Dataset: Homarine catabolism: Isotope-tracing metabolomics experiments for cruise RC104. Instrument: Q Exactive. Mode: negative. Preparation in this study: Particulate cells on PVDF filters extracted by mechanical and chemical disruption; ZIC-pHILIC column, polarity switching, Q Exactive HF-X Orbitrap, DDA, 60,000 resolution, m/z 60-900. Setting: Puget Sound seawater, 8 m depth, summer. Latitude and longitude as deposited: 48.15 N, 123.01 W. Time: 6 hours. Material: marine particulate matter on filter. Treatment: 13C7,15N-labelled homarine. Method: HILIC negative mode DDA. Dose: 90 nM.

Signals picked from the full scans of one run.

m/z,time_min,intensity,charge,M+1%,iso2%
61.0008,22.20,1.1e5,-,-,-
212.1327,22.20,2.5e4,-,-,-
61.0364,22.20,2.2e4,-,-,-
250.9476,22.20,2.1e4,-,-,-
127.0138,22.20,1.9e4,-,-,-
211.0667,22.20,1.7e4,-,-,-
107.0603,22.20,1.4e4,-,-,-
232.9241,22.22,1.3e4,-,-,-
286.8885,22.24,2.0e4,-,-,-
92.9661,22.24,1.7e4,-,-,-
254.9262,22.24,1.3e4,-,-,-
252.8923,22.26,1.8e4,-,-,-
228.9317,22.26,1.3e4,-,-,-
200.9567,22.29,2.3e4,-,-,-
96.0317,22.29,1.7e4,-,-,-
99.9245,22.29,1.6e4,-,-,-
223.9247,22.29,1.3e4,-,-,-
207.9527,22.31,1.2e4,-,-,-
212.0175,22.33,3.2e4,-,-,-
143.9146,22.33,1.3e4,-,-,-
212.0258,22.38,1.8e4,-,-,-
83.0319,22.38,1.8e4,-,-,-
188.9387,22.39,1.9e4,-,-,-
328.8794,22.39,1.3e4,-,-,-
61.0361,22.42,3.9e4,-,-,-
380.8530,22.42,1.6e4,-,-,-
282.9032,22.42,1.3e4,-,-,-
102.0184,22.44,1.8e4,-,-,-
235.1211,22.44,1.7e4,-,-,-
336.8623,22.44,1.4e4,-,-,-
224.9071,22.44,1.3e4,-,-,-
61.0140,22.46,1.6e4,-,-,-
151.0697,22.49,1.6e4,-,-,-
211.0620,22.49,1.3e4,-,-,-
212.1233,22.50,1.4e4,-,-,-
223.9249,22.50,1.3e4,-,-,-
214.0791,22.53,1.1e5,1,14,-
327.8633,22.53,1.3e4,-,-,-
261.8914,22.55,1.7e4,-,-,-
196.0623,22.57,2.5e4,-,-,-
